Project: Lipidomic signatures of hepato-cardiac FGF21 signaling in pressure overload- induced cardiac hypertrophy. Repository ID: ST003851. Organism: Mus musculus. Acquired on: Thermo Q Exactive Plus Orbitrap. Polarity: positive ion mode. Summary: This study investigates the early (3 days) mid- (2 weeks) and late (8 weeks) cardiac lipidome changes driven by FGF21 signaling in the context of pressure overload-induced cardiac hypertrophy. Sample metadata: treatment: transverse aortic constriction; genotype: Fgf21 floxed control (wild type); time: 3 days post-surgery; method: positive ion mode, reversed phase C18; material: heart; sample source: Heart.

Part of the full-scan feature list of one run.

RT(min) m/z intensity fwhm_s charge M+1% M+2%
16.32 1054.8780 5.6e5 18 1 80 -
16.32 1016.8629 5.4e5 10 - - -
16.32 406.2796 3.4e5 218 - - -
16.32 651.5345 2.6e5 23 - - -
16.32 625.5191 2.2e5 14 - - -
16.32 434.2746 2.1e5 220 - - -
16.32 414.2848 1.2e5 169 - - -
16.35 960.8670 1.3e6 10 1 76 -
16.35 892.8104 9.5e5 16 - - -
16.35 895.8540 4.8e5 12 - - -
16.35 473.2639 4.4e5 8 - - -
16.35 318.1907 2.5e5 327 - - -
16.35 362.2164 2.4e5 49 - - -
16.35 346.2219 2.4e5 221 - - -
16.35 402.2483 2.3e5 218 - - -
16.35 320.2064 2.2e5 158 - - -
16.35 565.5661 2.1e5 14 - - -
16.35 228.1956 2.1e5 171 - - -
16.35 452.3944 1.7e5 157 - - -
16.39 986.8833 2.1e6 8 1 81 -
16.39 933.7866 1.9e6 10 1 68 -
16.39 629.5499 1.3e6 12 - - -
16.39 1012.8984 1.1e6 8 1 77 -
16.39 575.5030 9.1e5 8 - - -
16.39 339.2886 6.0e5 12 - - -
16.39 631.5663 4.4e5 10 - - -
16.39 228.1045 3.2e5 12 - - -
16.39 376.2326 2.7e5 193 - - -
16.39 378.2481 2.7e5 217 - - -
16.39 909.8680 2.3e5 10 - - -
16.39 313.2729 2.2e5 43 - - -
16.39 267.1584 1.9e5 14 - - -
16.39 446.2747 1.8e5 167 - - -
16.39 341.3044 1.7e5 195 - - -
16.39 372.2376 1.4e5 163 - - -
16.42 911.8020 9.4e5 12 - - -
16.42 446.3110 3.4e5 212 - - -
16.42 1057.8973 3.1e5 19 - - -
16.42 394.2793 2.5e5 114 - - -
16.42 390.2482 2.2e5 237 - - -
16.45 858.7918 1.1e6 16 - - -
16.45 959.8035 1.1e6 13 - - -
16.45 1074.9418 1.1e6 16 1 79 -
16.45 1088.9571 9.7e5 12 1 67 -
16.45 1009.8183 6.0e5 14 1 65 -
16.45 432.2953 3.4e5 222 - - -
16.45 778.5900 1.8e5 59 - - -
16.45 792.5535 1.4e5 19 - - -
16.45 788.6171 1.1e5 67 - - -
16.49 838.7864 1.4e6 9 1 54 -
16.49 985.8177 8.6e5 11 - - -
16.49 388.2690 4.0e5 157 - - -
16.49 444.2954 2.0e5 183 - - -
16.49 807.5732 1.2e5 155 - - -
16.52 834.7914 1.8e6 13 - - -
16.52 1077.9601 7.9e5 9 - - -
16.52 1091.9757 6.2e5 9 - - -
16.52 1056.8936 4.2e5 21 - - -
16.56 1018.8780 1.5e6 8 1 68 -
16.56 992.8369 3.5e5 11 - - -
16.56 924.8378 1.5e5 13 - - -
16.56 352.3051 1.2e5 57 - - -
16.60 962.8520 1.5e6 8 1 65 -
16.60 565.5551 4.0e5 15 - - -
16.60 408.2953 1.7e5 153 - - -
16.60 354.2845 1.3e5 47 - - -
16.60 444.3319 1.3e5 145 - - -
16.60 195.1379 1.2e5 145 - - -
16.60 699.5949 1.1e5 17 - - -
16.63 909.7877 2.0e6 8 1 65 -
16.63 935.8026 2.0e6 8 - - -
16.63 577.5184 1.7e6 8 1 41 -
16.63 1014.9143 1.4e6 10 1 70 -
16.63 988.8988 1.3e6 10 1 60 -
16.63 920.8412 9.8e5 13 - - -
16.63 895.8503 4.5e5 10 - - -
16.63 360.2381 3.7e5 208 - - -
16.63 396.3316 3.2e5 220 - - -
16.63 551.5030 2.9e5 10 - - -
16.63 416.3004 2.6e5 209 - - -
16.63 478.3005 2.1e5 48 - - -
16.63 458.3474 1.8e5 94 - - -
16.63 472.3271 1.7e5 151 - - -
16.63 420.2589 1.6e5 197 - - -
16.63 488.3581 1.4e5 142 - - -
16.63 556.4423 1.4e5 152 - - -
16.63 330.2279 1.4e5 165 - - -
16.63 275.2771 1.4e5 150 - - -
16.63 537.5352 1.3e5 41 - - -
16.63 380.2640 1.3e5 146 - - -
16.63 430.3890 1.3e5 146 - - -
16.63 182.1903 1.2e5 150 - - -
16.63 490.3011 1.1e5 145 - - -
16.66 982.8528 1.5e6 10 1 70 -
16.66 961.8178 1.1e6 10 1 73 -
16.66 476.3216 3.2e5 216 - - -
16.66 376.2689 2.3e5 181 - - -
16.70 1048.9258 1.5e6 6 - - -
16.70 1090.9726 8.2e5 10 1 79 -
16.70 1066.9723 6.9e5 13 1 68 -
16.70 1058.9088 3.3e5 17 1 91 -
16.70 1116.9882 3.2e5 13 - - -
16.70 987.8319 2.9e5 21 1 82 -
16.73 1050.9410 1.8e6 11 1 73 -
16.73 1022.9091 1.3e6 9 1 75 -
16.73 1076.9568 1.1e6 13 1 72 -
16.73 1065.9604 6.4e5 9 - - -
16.77 866.8173 8.6e5 6 - - -
16.77 924.8064 2.9e5 11 - - -
16.81 914.8533 5.5e5 13 1 64 -
16.81 652.6718 1.3e5 169 - - -
16.81 496.4208 1.2e5 150 - - -
16.84 1020.8946 1.4e6 6 - - -
16.84 619.6023 6.3e5 6 - - -
16.84 548.3795 1.3e5 136 - - -
16.84 394.3524 1.1e5 152 - - -
16.84 372.3468 8.7e4 131 - - -
16.88 1026.9417 2.0e6 11 1 76 43
16.88 990.9405 1.8e6 8 1 65 22
16.88 1054.9725 1.6e6 11 1 81 -
16.88 963.8344 1.4e6 8 - - -
16.88 937.8192 1.2e6 8 1 76 -
16.88 1068.9883 1.2e6 13 1 80 -
16.88 1003.9172 8.0e5 9 - - -
16.88 1016.9299 8.0e5 9 - - -
16.88 990.8555 4.4e5 8 - - -
16.88 450.3065 2.0e5 231 - - -
16.88 424.3629 1.5e5 168 - - -
16.88 479.3926 1.1e5 130 - - -
16.88 576.3745 1.1e5 131 - - -
16.88 388.2328 1.0e5 140 - - -
16.88 168.1574 9.4e4 8 - - -
16.88 374.2897 8.9e4 138 - - -
16.88 184.1807 8.4e4 38 - - -
16.88 436.2909 8.2e4 132 - - -
16.91 1060.9258 7.2e5 8 1 77 -
16.95 1104.9882 3.4e5 17 - - -
16.95 1119.0047 3.1e5 11 - - -
16.98 920.8646 1.9e6 8 1 61 -
16.98 998.9110 1.2e6 10 - - -
16.98 894.8489 3.8e5 8 - - -
16.98 1080.9877 3.8e5 13 1 72 -
16.98 1095.0024 3.1e5 21 1 73 -
16.98 624.6407 1.7e5 181 - - -
17.02 916.8697 1.8e6 7 1 63 -
17.02 942.8851 8.3e5 7 - - -
17.04 1108.0081 1.7e5 7 - - -
17.04 1122.0238 1.5e5 7 - - -
17.06 992.8999 1.0e6 5 1 76 -
17.08 966.8848 1.1e6 4 1 69 -
17.08 991.8662 7.4e5 8 1 76 29
17.08 1054.9737 6.3e5 9 1 81 -
17.08 1083.0046 5.0e5 9 1 71 -
17.08 1097.0200 3.5e5 10 1 92 -
17.08 1036.9608 1.7e5 6 1 77 -
17.08 1017.8821 1.4e5 7 - - -
17.08 389.2727 8.8e4 121 - - -
17.08 452.3216 7.9e4 121 - - -
17.08 565.5670 7.6e4 86 - - -
17.08 472.3634 7.4e4 8 - - -
17.11 1018.9727 1.5e6 6 1 73 26
17.11 965.8506 1.2e6 6 1 69 28
17.11 987.8918 1.1e6 7 1 51 -
17.11 939.8351 3.5e5 6 - - -
17.11 330.2642 9.5e4 144 - - -
17.11 447.3145 8.5e4 128 - - -
17.11 388.3055 8.0e4 117 - - -
17.11 384.3469 7.1e4 114 - - -
17.13 908.8643 1.8e6 5 1 64 -
17.13 994.9126 4.6e5 14 1 67 -
17.13 950.9115 3.9e5 5 - - -
17.13 992.9568 2.8e5 4 - - -
17.16 968.8991 4.3e5 9 1 62 -
17.16 886.8588 1.6e5 4 - - -
17.16 666.6876 8.4e4 118 - - -
17.17 860.8431 3.4e5 6 1 63 -
17.19 1000.9269 1.2e6 8 1 78 -
17.19 834.8274 3.9e5 6 1 61 -
17.21 944.9011 1.0e6 6 1 70 19
17.21 1038.9420 5.0e5 11 1 79 -
17.21 645.6184 4.8e5 4 - - -
17.21 986.9479 3.8e5 5 1 64 -
17.21 1014.9788 2.3e5 4 - - -
17.21 979.8669 2.3e5 5 1 76 -
17.21 1028.9948 2.2e5 5 - - -
17.21 1109.0192 1.2e5 14 1 68 -
17.21 1123.0369 9.3e4 5 - - -
17.23 918.8854 2.0e6 5 1 64 20
17.23 948.8959 1.7e6 6 1 63 -
17.23 619.6029 8.5e5 5 1 46 -
17.23 960.9326 6.7e5 5 1 72 -
17.23 988.9627 4.6e5 5 1 69 -
17.23 1002.9791 3.5e5 5 1 78 -
17.23 970.9166 3.3e5 5 1 70 -
17.23 922.8801 2.8e5 7 1 63 -
17.23 923.8411 1.7e5 5 - - -
17.24 892.8699 1.4e6 5 1 69 -
17.24 934.9170 6.7e5 4 - - -
17.27 848.8434 1.2e5 5 - - -
17.29 1056.9904 9.0e5 7 1 76 -
17.29 1085.0211 5.8e5 8 1 71 -
17.29 1099.0371 5.5e5 8 1 72 35
17.29 187.0614 7.3e4 78 - - -
17.31 1040.9586 4.7e5 5 1 74 -
17.31 1111.0366 1.1e5 11 - - -
17.33 1004.9588 1.6e6 4 1 74 25
17.33 1047.0051 1.0e6 4 1 77 24
17.33 993.8825 6.3e5 6 1 72 24
17.33 1029.9585 3.2e5 11 - - -
17.33 967.8673 2.9e5 4 - - -
17.33 1066.9747 1.1e5 7 - - -
17.35 936.8964 6.3e5 5 1 71 -
17.35 862.8596 4.0e5 7 1 61 16
17.35 978.9438 2.1e5 5 - - -
17.35 1022.9470 1.1e5 6 - - -
17.35 906.8862 7.4e4 4 - - -
17.37 996.9315 1.3e5 7 - - -
17.38 1028.9594 2.7e5 7 - - -
17.38 888.8755 1.4e5 5 1 55 -
17.42 1002.9437 1.0e6 5 1 72 -
17.42 972.9330 2.7e5 6 1 77 -
17.42 950.9123 1.5e5 6 1 66 -
17.42 1014.9799 1.2e5 4 - - -
17.43 946.9173 7.0e5 5 1 64 22
17.43 976.9279 6.5e5 5 1 65 -
17.43 988.9647 3.0e5 5 1 69 -
17.43 1016.9950 1.9e5 4 1 61 -
17.43 1031.0109 1.7e5 4 1 73 -
17.45 920.9014 5.5e5 5 1 70 -
17.45 962.9489 2.5e5 4 - - -
17.45 647.6344 2.4e5 4 - - -
17.45 638.6562 1.1e5 137 - - -
17.47 1195.1257 1.6e6 4 1 95 41
17.48 1042.9747 6.1e5 7 1 76 -
17.48 1085.0224 2.3e5 7 1 79 -
17.48 1113.0531 1.6e5 7 1 81 -
17.48 1127.0689 1.3e5 7 1 84 -
17.50 1210.1789 8.1e4 4 1 94 -
17.51 1059.0064 8.8e5 5 1 81 47
17.51 1087.0371 5.5e5 6 1 72 25
17.51 1101.0530 5.0e5 5 1 90 37
17.51 1068.9905 2.3e5 5 1 76 -
17.51 1021.9143 1.7e5 4 1 81 -
17.51 1236.1942 9.4e4 4 1 100 -
17.53 990.9430 1.4e6 4 1 72 24
17.53 1032.9905 5.6e5 4 1 78 27
17.53 1075.0370 3.1e5 5 1 82 -
17.53 1057.9894 1.2e5 9 - - -
17.54 964.9277 2.6e5 5 1 58 -
17.54 1048.0089 7.9e4 9 - - -
17.56 890.8903 6.9e5 5 1 64 20
17.56 562.4031 6.8e4 107 - - -
17.59 1056.9900 1.0e5 5 - - -
17.61 1030.9744 3.1e5 5 1 70 -
17.61 1000.9640 7.1e4 4 - - -
17.63 1004.9588 2.2e5 5 1 73 -
17.63 974.9482 1.9e5 5 1 72 -
17.63 1016.9961 8.8e4 3 - - -
17.64 1109.0218 8.0e4 3 - - -
17.65 948.9325 1.9e5 4 1 68 -
17.67 1238.2096 1.2e5 4 1 83 -
17.67 676.6721 8.4e4 114 - - -
17.68 1252.2252 7.8e4 4 1 78 -
17.70 1044.9896 7.2e5 5 1 77 29
17.70 1097.0213 6.4e5 5 1 75 -
17.70 1071.0056 3.1e5 5 1 87 -
17.70 1115.0680 2.2e5 5 - - -
17.70 1087.0372 2.2e5 5 1 70 -
17.70 1139.0692 1.8e5 4 - - -
17.70 1129.0841 1.4e5 4 - - -
17.70 1141.0829 1.3e5 4 - - -
17.70 414.3212 9.6e4 138 - - -
17.70 1113.0508 9.0e4 9 1 84 -
17.70 786.7006 8.9e4 123 - - -
17.70 463.3095 6.8e4 79 - - -
17.72 1018.9741 5.4e5 4 1 69 -
17.72 1167.0972 1.7e5 4 - - -
17.72 1061.0213 1.5e5 5 - - -
17.73 1123.0375 6.0e5 5 1 73 -
17.73 1173.0532 3.1e5 6 - - -
17.73 1165.0854 2.1e5 4 - - -
17.75 1147.0376 1.3e5 7 1 76 -
17.78 1059.0059 1.0e5 4 - - -
17.79 1111.0374 2.2e5 3 1 87 -
17.79 1085.0216 1.0e5 3 1 85 -
17.81 1175.0658 1.6e5 7 1 82 -
17.88 1099.0368 6.1e5 4 1 73 35
17.88 1073.0211 2.7e5 5 1 76 -
17.88 1141.0848 2.3e5 5 1 76 50
17.88 1183.1306 1.7e5 4 1 77 -
17.88 1346.2329 1.2e5 3 - - -
17.88 1115.0648 9.4e4 8 - - -
17.89 1167.1003 6.3e5 4 1 88 49
17.89 1195.1302 6.0e5 4 1 83 35
17.89 1209.1462 4.4e5 4 1 87 -
17.89 1047.0053 1.8e5 4 - - -
17.89 358.2225 8.6e4 123 - - -
17.91 1151.0683 6.0e5 4 1 91 39
17.91 1201.0839 2.5e5 5 - - -
17.91 1193.1159 2.0e5 4 1 82 -
17.91 1221.1458 1.8e5 4 - - -
17.91 278.1748 7.9e4 130 - - -
17.92 219.1379 8.4e4 109 - - -
17.92 442.2800 6.8e4 112 - - -
17.94 1177.0840 1.3e5 6 1 100 -
17.95 1113.0529 2.6e5 4 1 71 -
17.97 1139.0686 2.9e5 3 1 79 -
17.97 1203.0969 1.3e5 5 1 80 -
17.97 1182.1191 1.0e5 7 - - -
17.98 1291.1826 2.7e5 3 - - -
18.01 267.1588 9.7e4 134 - - -
18.02 212.1280 8.0e4 110 - - -
18.04 1127.0686 1.8e6 4 1 81 31
18.04 1169.1163 6.0e5 4 1 87 54
18.04 1101.0529 4.7e5 5 1 75 -
18.04 1211.1618 4.4e5 4 1 88 -
18.04 1143.1003 1.7e5 4 - - -
18.04 1185.1457 1.2e5 5 - - -
18.06 1153.0842 1.5e6 4 1 80 33
18.06 1195.1319 5.3e5 4 1 86 94
18.06 1223.1619 4.1e5 4 1 81 -
18.06 1237.1776 3.4e5 4 1 90 -
18.07 1179.1000 2.5e5 5 1 87 -
18.10 1205.1147 9.4e4 4 - - -
18.12 1141.0846 3.0e5 4 1 75 -
18.12 1184.1351 1.0e5 7 - - -
18.13 1167.1000 1.4e5 3 1 97 -
18.16 288.2529 6.8e4 109 - - -
18.17 722.5276 3.0e5 138 - - -
18.19 1155.0997 1.3e6 4 1 82 35
18.19 1197.1471 4.5e5 4 1 87 52
18.19 1225.1768 3.6e5 4 1 81 -
18.19 1239.1932 3.2e5 4 1 85 -
18.21 1181.1153 5.4e5 4 1 90 41
18.21 1129.0841 4.5e5 4 1 80 -
18.21 1223.1631 1.9e5 4 1 76 -
18.21 1171.1304 1.8e5 5 - - -
18.21 1251.1933 1.3e5 6 1 79 -
18.23 1207.1314 9.1e4 4 - - -
18.27 1169.1160 1.5e5 4 1 92 -
18.27 612.5568 8.2e4 122 - - -
18.28 406.2435 7.3e4 106 - - -
18.28 530.3328 7.0e4 96 - - -
18.30 386.2898 1.3e5 152 - - -
18.32 374.2169 8.3e4 133 - - -
18.33 187.1440 7.6e4 121 - - -
18.35 1183.1312 5.5e5 5 1 89 42
18.35 1157.1155 2.5e5 4 1 75 -
18.35 1225.1788 2.0e5 4 1 80 -
18.35 1253.2086 1.5e5 4 1 84 -
18.35 1267.2245 1.3e5 4 1 91 -
18.35 237.1484 9.0e4 123 - - -
18.36 1209.1467 2.1e5 5 1 85 -
18.36 290.1595 1.2e5 148 - - -
18.38 350.2532 7.2e4 107 - - -
18.41 573.4404 1.2e5 140 - - -
18.42 1197.1467 9.3e4 3 1 83 -
18.46 500.3711 2.0e5 199 - - -
18.46 450.3576 1.2e5 121 - - -
18.46 400.3056 8.7e4 119 - - -
18.47 492.4047 1.3e5 136 - - -
18.47 534.3277 7.0e4 109 - - -
18.48 1211.1623 2.2e5 4 1 91 43
18.48 488.3217 1.7e5 169 - - -
18.48 486.3064 7.1e4 118 - - -
18.50 1185.1466 1.1e5 4 1 98 -
18.50 250.1436 7.5e4 124 - - -
18.50 1237.1780 7.3e4 3 - - -
18.50 536.3434 7.1e4 99 - - -
18.51 723.5309 1.5e5 136 - - -
18.52 386.2534 1.6e5 212 - - -
18.52 506.4205 6.8e4 95 - - -
18.54 425.4907 1.9e5 189 - - -
18.54 546.4003 1.7e5 175 - - -
18.54 474.3425 1.6e5 189 - - -
18.54 529.4144 1.0e5 129 - - -
18.54 661.4929 8.9e4 117 - - -
18.54 436.2851 6.8e4 62 - - -
18.56 474.3800 1.2e5 120 - - -
18.56 590.3903 7.2e4 105 - - -
18.57 346.2584 1.0e5 138 - - -
18.57 628.4999 6.8e4 72 - - -
18.59 403.2886 7.5e4 74 - - -
18.59 318.2272 7.4e4 110 - - -
18.59 402.3212 7.1e4 101 - - -
18.60 488.3960 2.7e5 111 - - -
18.60 546.3637 1.1e5 134 - - -
18.60 472.3564 1.0e5 74 - - -
18.60 532.3848 9.9e4 134 - - -
18.60 392.2871 9.4e4 129 - - -
18.60 165.0910 9.3e4 123 - - -
18.60 408.2535 7.9e4 96 - - -
18.61 704.5157 1.9e5 173 - - -
18.61 1239.1940 9.2e4 3 1 84 -
18.61 433.2989 7.5e4 113 - - -
18.61 255.1588 7.1e4 121 - - -
18.63 473.3772 3.3e5 104 - - -
18.63 532.3484 1.1e5 148 - - -
18.64 222.1487 1.8e5 245 - - -
18.64 430.3161 1.8e5 167 - - -
